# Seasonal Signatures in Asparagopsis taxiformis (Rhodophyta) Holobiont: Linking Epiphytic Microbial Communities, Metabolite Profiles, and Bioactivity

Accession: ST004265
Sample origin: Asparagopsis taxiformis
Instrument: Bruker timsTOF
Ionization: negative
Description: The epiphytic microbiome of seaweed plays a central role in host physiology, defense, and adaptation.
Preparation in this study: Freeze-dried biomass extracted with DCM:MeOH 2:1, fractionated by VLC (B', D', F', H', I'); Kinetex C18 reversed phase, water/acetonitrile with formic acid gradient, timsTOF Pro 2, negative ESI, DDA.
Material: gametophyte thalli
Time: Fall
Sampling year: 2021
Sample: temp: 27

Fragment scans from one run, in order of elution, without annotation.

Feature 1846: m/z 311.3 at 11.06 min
264.3|62;
311.2|27;
311.3|1000

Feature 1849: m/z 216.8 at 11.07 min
172.8|1000

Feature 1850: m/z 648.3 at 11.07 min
126.9|1000

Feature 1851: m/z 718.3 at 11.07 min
312.3|1000;
313.3|221

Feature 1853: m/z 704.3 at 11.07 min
126.9|149;
312.3|337;
324.3|60;
641.6|122;
642.6|1000;
643.5|64;
643.6|412;
644.6|60;
644.6|85

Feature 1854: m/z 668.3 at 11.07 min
113.0|91;
116.9|349;
126.9|208;
172.8|238;
174.8|392;
216.8|413;
218.8|1000;
255.2|80;
312.3|74;
619.2|72;
622.4|91

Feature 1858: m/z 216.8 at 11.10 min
154.9|449;
172.8|1000

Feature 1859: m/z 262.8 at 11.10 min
126.9|1000

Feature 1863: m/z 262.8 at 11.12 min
116.9|1000;
126.9|813

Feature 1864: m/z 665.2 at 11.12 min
170.8|67;
172.8|255;
174.8|63;
214.8|401;
216.8|1000;
218.8|291;
262.8|71;
363.2|136;
364.2|34;
531.4|174;
532.4|79;
601.0|33;
601.4|109;
602.5|126;
603.4|54;
617.5|331;
618.5|188;
619.5|106

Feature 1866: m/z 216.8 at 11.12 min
172.8|1000

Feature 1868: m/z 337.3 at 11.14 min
336.3|86;
337.3|1000

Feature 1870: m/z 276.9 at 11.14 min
257.1|1000

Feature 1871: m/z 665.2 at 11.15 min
170.8|79;
172.8|158;
214.8|327;
216.8|1000;
218.8|285;
363.2|179;
364.2|53;
531.4|101;
532.4|85;
601.5|147;
602.5|84;
617.5|257;
618.5|139;
619.5|68;
620.5|35

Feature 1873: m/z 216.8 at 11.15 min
172.8|1000;
216.8|400

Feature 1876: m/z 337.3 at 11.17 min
337.3|1000

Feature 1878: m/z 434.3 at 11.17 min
312.3|337;
337.3|1000;
338.3|366;
339.3|326

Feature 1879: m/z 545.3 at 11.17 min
126.9|1000;
126.9|859;
186.1|535;
469.2|972

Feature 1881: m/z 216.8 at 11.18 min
172.8|1000

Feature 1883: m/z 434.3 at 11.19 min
312.3|405;
337.3|1000;
338.3|360;
339.3|287

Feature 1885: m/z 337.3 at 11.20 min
336.3|82;
337.3|80;
337.3|1000;
337.3|76

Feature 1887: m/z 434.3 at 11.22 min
129.1|452;
312.3|905;
337.3|1000

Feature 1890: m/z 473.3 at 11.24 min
126.9|79;
219.1|125;
457.4|83;
458.4|77;
473.4|1000

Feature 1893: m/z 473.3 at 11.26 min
219.1|147;
457.3|89;
473.3|105;
473.4|1000

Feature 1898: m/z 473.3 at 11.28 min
126.9|84;
219.1|176;
387.3|94;
457.4|108;
473.4|1000

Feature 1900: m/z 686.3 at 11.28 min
641.6|1000;
642.6|215

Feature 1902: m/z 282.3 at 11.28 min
282.3|1000

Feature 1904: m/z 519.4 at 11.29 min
185.1|200;
186.1|89;
457.4|93;
473.4|1000;
474.4|367;
475.4|108

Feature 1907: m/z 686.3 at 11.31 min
312.3|680;
326.0|157;
641.6|1000;
642.6|366

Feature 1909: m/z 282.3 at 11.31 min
282.3|1000

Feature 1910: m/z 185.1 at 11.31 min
185.1|1000

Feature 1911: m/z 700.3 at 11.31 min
126.9|62;
312.3|586;
313.3|87;
363.2|52;
426.3|61;
456.3|102;
496.3|74;
516.3|69;
641.6|1000;
642.6|323

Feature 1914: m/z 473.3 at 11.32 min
387.3|81;
457.4|125;
458.4|85;
473.4|1000

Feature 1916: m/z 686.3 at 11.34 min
265.0|171;
312.3|436;
476.3|144;
641.6|1000;
642.6|358

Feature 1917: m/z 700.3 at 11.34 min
255.2|75;
312.3|1000;
313.3|168;
314.3|68;
456.3|59;
476.3|117;
641.5|63;
641.6|647;
642.6|276

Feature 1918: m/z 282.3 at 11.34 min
282.3|1000

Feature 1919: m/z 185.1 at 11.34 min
185.1|1000

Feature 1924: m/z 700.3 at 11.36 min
118.0|70;
126.9|84;
245.0|78;
265.0|146;
266.0|70;
305.0|122;
312.3|968;
313.3|221;
456.3|154;
476.3|274;
477.3|114;
496.3|154;
516.3|276;
641.6|1000;
642.5|82;
642.6|390

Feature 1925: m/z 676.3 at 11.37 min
126.9|1000;
282.3|805;
283.3|493

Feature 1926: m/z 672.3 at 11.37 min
282.3|1000;
283.3|178

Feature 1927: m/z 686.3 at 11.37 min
312.3|971;
516.3|387;
541.3|196;
641.6|1000;
642.6|521

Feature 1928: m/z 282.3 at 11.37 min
282.3|1000

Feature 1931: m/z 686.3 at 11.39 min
126.9|171;
312.3|728;
313.3|256;
476.3|333;
641.6|1000;
642.6|203

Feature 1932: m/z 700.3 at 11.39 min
265.0|77;
305.0|130;
312.3|1000;
313.3|229;
421.1|61;
456.3|135;
457.3|63;
476.3|197;
496.3|263;
497.3|106;
516.3|291;
517.3|59;
641.6|660;
642.6|313

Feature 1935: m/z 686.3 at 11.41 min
312.3|1000;
456.3|206;
516.3|233;
641.6|867;
642.6|211;
642.6|222

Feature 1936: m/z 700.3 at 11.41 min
126.9|118;
265.0|131;
305.0|73;
312.3|1000;
313.3|245;
405.0|77;
456.3|108;
457.3|110;
476.3|323;
477.3|131;
496.3|216;
497.3|96;
516.3|143;
517.3|124;
540.3|199;
641.6|595;
642.6|357

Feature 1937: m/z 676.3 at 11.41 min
126.9|1000;
135.9|679

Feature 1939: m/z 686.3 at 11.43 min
312.3|243;
312.3|257;
456.3|275;
641.6|1000;
642.6|347

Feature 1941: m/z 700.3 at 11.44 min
305.0|152;
312.3|1000;
313.3|314;
456.3|182;
476.3|306;
496.3|126;
516.3|138;
540.3|120;
641.6|576;
642.6|224;
681.4|74

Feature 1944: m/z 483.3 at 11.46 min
185.1|1000

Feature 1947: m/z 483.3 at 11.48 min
185.1|1000;
270.3|529;
320.9|529

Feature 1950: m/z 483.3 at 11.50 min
429.3|1000

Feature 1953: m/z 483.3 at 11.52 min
185.1|1000

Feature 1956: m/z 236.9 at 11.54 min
218.9|1000

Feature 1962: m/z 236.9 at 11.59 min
216.9|1000;
236.9|633

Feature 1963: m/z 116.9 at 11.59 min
100.9|744;
116.9|1000

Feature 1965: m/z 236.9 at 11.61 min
216.9|1000

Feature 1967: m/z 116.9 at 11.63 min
116.9|1000

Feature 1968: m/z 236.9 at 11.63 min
216.9|1000

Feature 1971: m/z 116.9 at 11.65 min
100.9|223;
116.9|1000

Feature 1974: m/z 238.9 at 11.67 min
218.9|684;
221.1|1000

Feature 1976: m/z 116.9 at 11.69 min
100.9|1000;
116.9|696

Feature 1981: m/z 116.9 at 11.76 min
100.9|686;
116.9|229;
116.9|1000

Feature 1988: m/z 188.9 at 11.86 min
126.9|1000

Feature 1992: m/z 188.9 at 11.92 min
126.9|1000

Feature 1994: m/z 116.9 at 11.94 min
100.9|469;
116.9|1000

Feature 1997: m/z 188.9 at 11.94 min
126.9|1000

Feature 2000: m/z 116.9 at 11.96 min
100.9|524;
116.9|1000

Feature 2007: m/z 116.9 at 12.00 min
100.9|256;
116.9|1000

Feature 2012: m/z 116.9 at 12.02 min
100.9|562;
116.9|1000

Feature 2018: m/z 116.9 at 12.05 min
100.9|493;
116.9|1000

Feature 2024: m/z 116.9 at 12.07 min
100.9|129;
116.9|1000

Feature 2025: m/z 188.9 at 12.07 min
126.9|1000;
188.9|109

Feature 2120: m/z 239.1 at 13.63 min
221.1|1000
